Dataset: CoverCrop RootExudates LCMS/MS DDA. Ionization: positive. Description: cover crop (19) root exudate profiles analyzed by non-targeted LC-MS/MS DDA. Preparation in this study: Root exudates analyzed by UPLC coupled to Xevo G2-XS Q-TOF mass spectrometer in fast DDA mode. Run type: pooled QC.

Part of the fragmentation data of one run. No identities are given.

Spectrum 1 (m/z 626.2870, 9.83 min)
MAJOR (>50%)	149.025 210.084 211.092 339.186 439.235 464.239 580.308 585.252
MODERATE (10-50%)	103.083 138.065 208.115 268.126 309.134 334.248 342.232 407.207 538.800 609.407

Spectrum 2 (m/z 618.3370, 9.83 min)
MAJOR (>50%)	431.208 463.231 463.247
MODERATE (10-50%)	233.153 266.113 300.109 315.157 318.208 319.153 325.151 351.756 406.124 435.244 445.244 449.214 471.155 477.287 495.255

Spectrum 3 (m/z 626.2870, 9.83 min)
MAJOR (>50%)	180.913 626.285
MODERATE (10-50%)	111.038 138.071 147.121 183.138 210.092 268.137 340.246 342.203 400.163 411.211 509.208 529.135 530.320 545.825 565.265 569.291

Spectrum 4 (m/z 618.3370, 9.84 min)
MAJOR (>50%)	290.176 335.160 403.218 449.212 463.234 464.278
MODERATE (10-50%)	107.087 189.168 219.101 263.120 303.166 372.790 389.197 477.260 489.284 495.259 600.450 610.299

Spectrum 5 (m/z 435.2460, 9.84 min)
MAJOR (>50%)	193.081 279.153 347.296 377.240 388.292 417.259
MODERATE (10-50%)	67.058 150.066 169.090 210.110 228.179 251.126 313.175 347.307 361.181 377.225 395.254 433.112

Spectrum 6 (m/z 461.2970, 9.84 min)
MAJOR (>50%)	209.096 302.161 303.245 319.164 347.167 375.714 403.280 421.247 443.274 443.410
MODERATE (10-50%)	149.027 223.073 253.105 305.175 323.163 399.322 420.208 434.274

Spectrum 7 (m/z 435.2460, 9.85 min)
MAJOR (>50%)	361.274 377.237 417.257 417.318
MODERATE (10-50%)	79.055 103.036 284.083 310.050 359.218 361.137 363.251 368.735 375.260 381.071 389.287 389.309 391.259 417.288

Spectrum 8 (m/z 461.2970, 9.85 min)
MAJOR (>50%)	420.260 461.294
MODERATE (10-50%)	111.010 125.981 152.118 166.164 179.068 209.106 247.087 253.145 254.125 337.122 337.187 351.200 402.289 403.289 417.307 421.269

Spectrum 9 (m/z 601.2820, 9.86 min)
MAJOR (>50%)	123.042 210.088 210.100 371.172
MODERATE (10-50%)	135.118 174.129 201.093 213.117 309.132 347.158 375.184 385.674 434.209 454.780 482.808 526.875 560.221 584.365

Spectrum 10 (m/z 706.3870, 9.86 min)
MAJOR (>50%)	487.243 519.262 523.303 533.290 533.306 583.315 706.389
MODERATE (10-50%)	459.241 538.317 551.294 597.323 615.348 639.369 663.392 666.342 677.292 689.491 692.870

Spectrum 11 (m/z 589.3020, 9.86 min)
MAJOR (>50%)	97.071 120.090 315.718 435.302 485.350
MODERATE (10-50%)	167.077 180.080 293.194 317.248 359.238 403.219 417.308 463.767 471.190 531.268 548.263 567.771 570.314

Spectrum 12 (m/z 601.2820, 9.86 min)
MAJOR (>50%)	110.042 210.086
MODERATE (10-50%)	132.076 210.098 213.171 223.101 225.097 290.094 358.286 371.163 409.038 438.160 448.310 501.264 557.412 566.851 583.340 583.514

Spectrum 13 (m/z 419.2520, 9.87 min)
MAJOR (>50%)	85.071 121.072 205.121 224.096 233.090 244.205 345.329 348.332 361.228 361.243
MODERATE (10-50%)	105.070 153.028 263.135 272.212 278.251 312.275 383.288 403.156

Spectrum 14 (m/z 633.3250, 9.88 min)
MAJOR (>50%)	184.079 189.091 277.132 615.420
MODERATE (10-50%)	101.073 127.068 193.047 193.158 356.262 464.145 534.290 538.371 545.380 552.062 565.114 573.356 575.342 593.060

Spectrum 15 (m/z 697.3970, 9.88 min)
MAJOR (>50%)	643.774
MODERATE (10-50%)	64.981 221.079 276.133 371.161 383.307 391.197 392.202 449.233 484.161 496.405 539.953 582.232 657.375 679.322 679.370 679.427 697.399

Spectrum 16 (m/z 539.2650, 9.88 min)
MAJOR (>50%)	371.165 414.292 522.426
MODERATE (10-50%)	173.136 209.130 233.177 238.186 239.089 255.132 283.271 286.148 352.273 365.184 401.345 407.688 481.227 498.297 512.293

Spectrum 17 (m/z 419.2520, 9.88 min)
MAJOR (>50%)	124.123 235.147 359.254 361.237
MODERATE (10-50%)	93.073 133.105 150.064 265.132 279.197 287.171 299.195 304.201 305.226 335.849 342.251 348.193 361.249 367.210

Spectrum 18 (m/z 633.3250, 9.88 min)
MAJOR (>50%)	97.065 146.093 194.113 223.103 305.136 307.265 318.872 327.160 379.158 423.198 456.267 479.286 523.332 535.241 576.343 584.321
MODERATE (10-50%)	301.090 553.409

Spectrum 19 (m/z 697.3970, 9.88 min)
MAJOR (>50%)	653.060 697.401
MODERATE (10-50%)	156.106 365.148 371.174 381.255 382.102 391.216 392.204 407.227 413.164 462.669 523.805 541.690 633.022 637.408 666.319 668.333

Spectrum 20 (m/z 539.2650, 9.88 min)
MAJOR (>50%)	91.054 100.044 137.062 141.052 206.202 209.115 286.146 315.145 349.206 371.162 385.297 392.266 409.193 458.399 479.225 499.032
MODERATE (10-50%)	199.095 306.247

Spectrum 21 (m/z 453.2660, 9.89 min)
MAJOR (>50%)	371.164
MODERATE (10-50%)	372.176
MINOR (<10%)	100.110 111.048 208.217 220.174 291.103 308.297 362.240 372.159 377.266 436.366

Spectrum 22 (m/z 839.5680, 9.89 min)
MAJOR (>50%)	839.571
MINOR (<10%)	109.104 139.077 229.105 281.184 364.170 385.178 461.278 513.518 693.335 700.335 734.716 737.456 743.409 822.074 822.515 823.261 823.558

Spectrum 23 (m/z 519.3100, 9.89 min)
MAJOR (>50%)	175.118 179.070 350.190 417.352 501.362
MODERATE (10-50%)	67.060 70.077 99.047 161.141 212.176 248.132 249.147 276.195 277.161 302.176 374.288 419.275 426.676

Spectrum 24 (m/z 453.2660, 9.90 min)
MAJOR (>50%)	371.164
MINOR (<10%)	83.060 89.062 100.110 111.048 128.072 153.173 182.152 210.145 227.202 276.240 284.154 326.307 371.187 372.161 372.177 379.334 413.216

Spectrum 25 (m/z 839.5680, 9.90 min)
MAJOR (>50%)	839.565
MINOR (<10%)	163.117 175.095 295.196 365.203 387.135 482.330 514.233 553.340 576.358 723.314 759.308 762.364 795.545 799.307 823.531 823.625 831.949

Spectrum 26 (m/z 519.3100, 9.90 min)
MAJOR (>50%)	189.137 215.139 331.223 364.214 393.225 396.117 396.232 401.194 417.256 438.145 475.309 479.264
MODERATE (10-50%)	173.101 207.083 357.265 363.144 389.266 403.157

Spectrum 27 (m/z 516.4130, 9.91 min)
MAJOR (>50%)	498.430
MODERATE (10-50%)	498.455 499.425 499.447
MINOR (<10%)	104.073 176.114 269.150 365.753 382.330 390.178 394.105 394.132 434.171 436.146 455.344 473.325 489.118 498.398

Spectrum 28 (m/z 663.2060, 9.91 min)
MAJOR (>50%)	460.727 550.822
MODERATE (10-50%)	182.095 204.136 267.161 321.250 395.240 408.142 409.144 494.270 512.253 522.968 524.208 525.379 530.743 541.435 547.319 646.372

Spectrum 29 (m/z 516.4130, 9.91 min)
MAJOR (>50%)	498.428
MODERATE (10-50%)	414.082 475.306 498.451 499.431
MINOR (<10%)	166.128 171.064 199.144 343.247 363.255 384.246 393.138 424.247 427.343 430.344 434.134 436.149 499.244

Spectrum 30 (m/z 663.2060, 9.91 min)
MAJOR (>50%)	533.309 663.204
MODERATE (10-50%)	123.023 147.084 185.084 319.212 378.257 391.216 462.243 463.249 547.342 563.357 592.369 600.402 601.395 629.457 641.309 654.814

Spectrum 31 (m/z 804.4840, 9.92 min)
MAJOR (>50%)	133.086 177.112 373.214 787.466 788.484 804.496
MODERATE (10-50%)	149.093 221.142 225.122 226.141 251.141 373.225 562.795 578.658 634.316 659.857 683.399 729.880

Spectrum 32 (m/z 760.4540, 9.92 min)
MAJOR (>50%)	719.335 760.455
MODERATE (10-50%)	133.083 133.090 177.110 225.125 373.223 440.329 720.324 720.356 743.435 743.665
MINOR (<10%)	177.117 221.140 265.162 269.156 374.226 639.385

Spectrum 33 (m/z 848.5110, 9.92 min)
MAJOR (>50%)	848.515
MODERATE (10-50%)	133.092 177.114 225.130 831.466 831.495
MINOR (<10%)	89.057 89.063 131.073 179.080 221.145 348.239 417.231 445.263 771.297 812.433 827.908 832.484

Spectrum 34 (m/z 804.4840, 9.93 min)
MAJOR (>50%)	177.112 787.464 804.483
MODERATE (10-50%)	89.059 133.086 177.123 225.131 309.192 311.167 373.215 374.216 441.278 498.264 631.841 659.251 695.359 788.455 788.482

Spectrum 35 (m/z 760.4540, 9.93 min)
MAJOR (>50%)	719.337
MODERATE (10-50%)	133.081 133.091 177.109 225.125 225.140 269.151 280.933 373.215 373.230 639.373 639.393 720.317 720.349 743.445 744.432 744.458 760.457

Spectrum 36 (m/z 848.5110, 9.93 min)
MAJOR (>50%)	848.518
MODERATE (10-50%)	133.087 225.132 831.493 832.494 832.515
MINOR (<10%)	89.062 133.094 149.097 251.145 309.197 319.228 353.212 373.219 675.039 746.066 808.644 831.425

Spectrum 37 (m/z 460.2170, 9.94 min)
MAJOR (>50%)	195.128 271.172 333.154 337.137 345.255 376.215
MODERATE (10-50%)	109.065 127.041 140.918 153.114 187.148 296.149 317.204 317.243 337.111 394.301 417.298 417.333

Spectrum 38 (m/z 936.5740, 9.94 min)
MAJOR (>50%)	936.568
MODERATE (10-50%)	133.087 919.539
MINOR (<10%)	89.058 134.085 149.111 177.114 225.136 263.146 373.208 373.231 417.251 741.107 786.434 789.203 919.571 920.557 932.191

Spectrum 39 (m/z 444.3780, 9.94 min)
MAJOR (>50%)	311.294
MODERATE (10-50%)	312.299

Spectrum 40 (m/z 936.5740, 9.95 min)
MAJOR (>50%)	936.566
MODERATE (10-50%)	919.537 920.548
MINOR (<10%)	89.059 105.069 131.090 133.086 177.120 225.132 314.185 327.171 373.207 536.314 550.326 588.292 769.448 890.359 890.455

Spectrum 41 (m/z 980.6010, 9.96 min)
MAJOR (>50%)	980.591
MODERATE (10-50%)	417.253
MINOR (<10%)	105.069 131.091 133.084 177.106 177.120 225.131 441.255 471.172 720.349 747.298 775.414 871.442 963.558 963.597 964.585 965.577

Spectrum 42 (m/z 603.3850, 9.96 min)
MAJOR (>50%)	105.070 167.096 366.166 465.278 473.338
MODERATE (10-50%)	221.112 225.169 256.130 313.178 379.168 379.681 380.239 417.276 461.290 522.277 562.357 563.100 585.261

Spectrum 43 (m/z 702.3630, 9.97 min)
MAJOR (>50%)	355.139 387.139 387.153
MODERATE (10-50%)	117.088 167.145 177.108 271.156 339.168 449.279 494.255 546.800 604.639 607.451 629.328 661.406 662.301 662.380 685.374

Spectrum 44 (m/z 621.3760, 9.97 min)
MAJOR (>50%)	621.373
MODERATE (10-50%)	105.069 105.079 169.095 239.123 251.152 309.174 343.156 351.197 376.295 419.307 481.363 535.213 559.464 564.541 575.313 593.378 604.298

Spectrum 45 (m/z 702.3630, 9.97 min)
MAJOR (>50%)	387.139
MODERATE (10-50%)	146.094 251.198 301.072 351.092 371.170 372.157 398.131 403.112 539.265 551.315 579.978 603.358 621.358 621.404 635.389 661.393 692.742

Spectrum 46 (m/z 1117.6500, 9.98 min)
MAJOR (>50%)	785.508 1077.512
MODERATE (10-50%)	729.349 768.504 786.936 815.362 915.192 932.372 933.040 979.003 983.164 985.505 1026.242 1028.672 1071.579 1073.529 1076.471 1112.461

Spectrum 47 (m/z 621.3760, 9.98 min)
MAJOR (>50%)	127.078 289.271 293.162 296.206 298.215 325.244 335.251 339.164 411.268 475.293 501.395 533.382 563.255 581.420
MODERATE (10-50%)	140.013 347.281 363.213 450.274

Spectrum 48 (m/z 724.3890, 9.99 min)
MAJOR (>50%)	724.379
MODERATE (10-50%)	682.318 706.408
MINOR (<10%)	177.110 263.101 325.290 377.181 426.284 482.256 490.406 524.325 552.277 594.441 607.653 657.349 667.306 695.016 708.336

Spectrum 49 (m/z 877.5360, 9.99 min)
MAJOR (>50%)	877.542
MODERATE (10-50%)	529.360 529.377 530.368
MINOR (<10%)	105.078 175.089 226.133 354.231 371.172 529.257 529.279 530.737 530.794 581.628 655.725 777.327 802.895 824.686

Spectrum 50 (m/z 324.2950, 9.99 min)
MAJOR (>50%)	67.053 83.089 183.090 224.119 236.206
MODERATE (10-50%)	81.066 81.071 108.096 133.061 137.128 152.053 163.116 193.203 220.132 237.120 255.103 265.204 267.269

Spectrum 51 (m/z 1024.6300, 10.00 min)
MAJOR (>50%)	1024.620
MODERATE (10-50%)	1007.598
MINOR (<10%)	89.061 105.079 133.087 175.108 177.108 177.117 222.154 269.166 353.215 373.207 658.264 702.919 903.550 988.460 1007.646 1008.596

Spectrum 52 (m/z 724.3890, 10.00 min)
MAJOR (>50%)	724.396
MINOR (<10%)	97.057 124.093 339.185 356.204 415.189 437.291 509.241 535.372 537.319 563.324 567.299 602.337 618.952 637.369 648.409 662.305 683.360

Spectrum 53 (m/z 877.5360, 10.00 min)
MAJOR (>50%)	877.540
MODERATE (10-50%)	206.047 369.394 529.358 529.381 530.376 787.417 855.708
MINOR (<10%)	105.071 121.064 133.092 410.741 477.279 530.349 553.358 703.375 703.887 773.482

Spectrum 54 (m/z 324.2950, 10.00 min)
MAJOR (>50%)	85.101 109.099 109.109 124.118 262.178 267.200 283.055
MODERATE (10-50%)	93.064 105.037 107.047 107.087 133.067 195.068 205.196 214.126 217.167 241.100 255.170

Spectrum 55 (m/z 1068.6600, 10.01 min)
MAJOR (>50%)	1068.646
MINOR (<10%)	89.061 105.069 133.088 175.101 225.121 372.174 373.219 417.242 441.262 720.341 743.446 961.579 1051.606 1051.636 1052.609 1052.656 1053.660

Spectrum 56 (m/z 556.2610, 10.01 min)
MAJOR (>50%)	105.073
MODERATE (10-50%)	89.062 104.056 105.066 105.079 133.088 149.133 154.098 205.127 365.191 388.697 433.229 486.263 490.241 516.290 534.256 534.274 540.442

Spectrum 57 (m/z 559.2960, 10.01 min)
MAJOR (>50%)	105.067 105.076
MODERATE (10-50%)	89.060 123.083 134.091 147.100 180.105 225.135 232.133 243.178 309.120 431.238 559.298
MINOR (<10%)	240.105 291.164 323.255 329.208 390.181

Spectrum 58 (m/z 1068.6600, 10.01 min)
MAJOR (>50%)	1068.646
MODERATE (10-50%)	1051.623
MINOR (<10%)	89.068 133.086 177.113 225.122 251.148 373.219 526.249 592.827 720.338 721.327 887.661 899.583 948.563 977.617 1052.608 1052.652

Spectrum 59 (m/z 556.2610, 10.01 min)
MAJOR (>50%)	105.071
MODERATE (10-50%)	87.042 106.076 133.082 141.093 163.154 175.110 177.090 177.115 209.127 225.128 227.208 269.158 270.162 495.316 526.275 534.261 556.269

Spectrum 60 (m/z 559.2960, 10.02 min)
MAJOR (>50%)	105.071
MODERATE (10-50%)	79.053 106.074 144.079 147.076 167.106 177.117 218.149 225.121 269.155 278.151 371.174 414.088 462.781 503.898 526.280
MINOR (<10%)	193.156 373.165

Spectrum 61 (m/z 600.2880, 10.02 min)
MAJOR (>50%)	105.070 556.281 600.292
MODERATE (10-50%)	121.068 131.095 133.082 133.094 147.082 191.118 199.124 210.093 225.131 462.429 565.508 578.296 578.316 592.343 595.277

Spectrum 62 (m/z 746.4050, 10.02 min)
MAJOR (>50%)	746.412
MINOR (<10%)	133.081 157.088 227.205 367.227 461.486 547.301 567.796 571.262 571.312 571.807 635.803 638.430 701.446 703.388 706.337 729.435 739.427

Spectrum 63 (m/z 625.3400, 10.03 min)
MAJOR (>50%)	105.068 484.374 625.334
MODERATE (10-50%)	147.086 161.133 166.093 225.137 269.148 308.168 309.176 325.192 367.786 483.363 485.384 516.269 527.402 539.387 613.337

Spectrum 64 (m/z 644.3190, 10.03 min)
MAJOR (>50%)	133.088
MODERATE (10-50%)	99.115 105.065 105.070 117.097 131.068 165.087 177.116 178.126 255.113 284.184 513.097 544.404 592.314 614.828 622.332 629.162 642.685

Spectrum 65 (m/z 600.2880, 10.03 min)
MAJOR (>50%)	105.067
MODERATE (10-50%)	93.075 103.053 105.077 133.084 177.115 210.086 351.165 474.258 523.288 570.798 570.935 578.297 578.794 583.337
MINOR (<10%)	77.040 267.150 570.821

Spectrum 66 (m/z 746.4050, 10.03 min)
MAJOR (>50%)	746.412
MINOR (<10%)	89.057 105.070 227.204 534.179 567.310 669.399 717.440 727.532 738.308 738.393

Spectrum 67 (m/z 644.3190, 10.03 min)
MAJOR (>50%)	177.120
MODERATE (10-50%)	89.061 110.103 133.091 149.025 153.057 225.129 227.199 265.161 271.141 288.191 343.197 343.267 414.239 418.292 512.754 614.846 622.321

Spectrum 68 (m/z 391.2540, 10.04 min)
MAJOR (>50%)	179.113 193.170 249.080 339.260 351.195 373.281
MODERATE (10-50%)	91.055 109.102 149.141 185.095 185.136 205.147 236.169 263.128 303.261 350.283 350.295 356.219

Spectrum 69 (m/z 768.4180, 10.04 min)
MAJOR (>50%)	768.422
MINOR (<10%)	137.137 164.083 249.178 337.205 354.208 419.310 420.281 425.182 433.161 437.238 522.278 575.172 595.326 623.173 632.860 674.871 750.391

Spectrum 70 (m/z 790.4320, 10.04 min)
MAJOR (>50%)	790.439
MODERATE (10-50%)	175.135 443.208
MINOR (<10%)	117.091 175.142 179.073 180.083 291.216 443.243 473.212 599.311 622.236 711.480 751.163 751.309 754.892 773.505 773.580

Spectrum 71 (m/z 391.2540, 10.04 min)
MAJOR (>50%)	175.115 258.021 311.311
MODERATE (10-50%)	81.071 111.015 123.060 149.030 202.027 222.977 226.973 241.212 253.021 274.051 309.181 345.195 350.337 364.224 373.302

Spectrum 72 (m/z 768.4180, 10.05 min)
MAJOR (>50%)	120.087 133.092 156.100 370.155 403.152 529.162 549.241 555.952 570.495 581.815 603.373 642.806 663.664 687.964 698.456 710.461 713.778 723.438

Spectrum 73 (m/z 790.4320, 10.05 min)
MAJOR (>50%)	443.215 790.438
MODERATE (10-50%)	118.097 175.133 227.208 443.197 515.351
MINOR (<10%)	115.081 117.092 157.132 227.196 349.250 418.234 500.764 611.302 632.316 692.341 766.747

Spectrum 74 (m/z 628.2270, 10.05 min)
MAJOR (>50%)	268.300 516.275 518.278
MODERATE (10-50%)	100.115 220.106 269.304 365.130 374.141 406.298 443.298 470.276 517.273 518.228 518.257 518.294 547.103 558.199 565.351
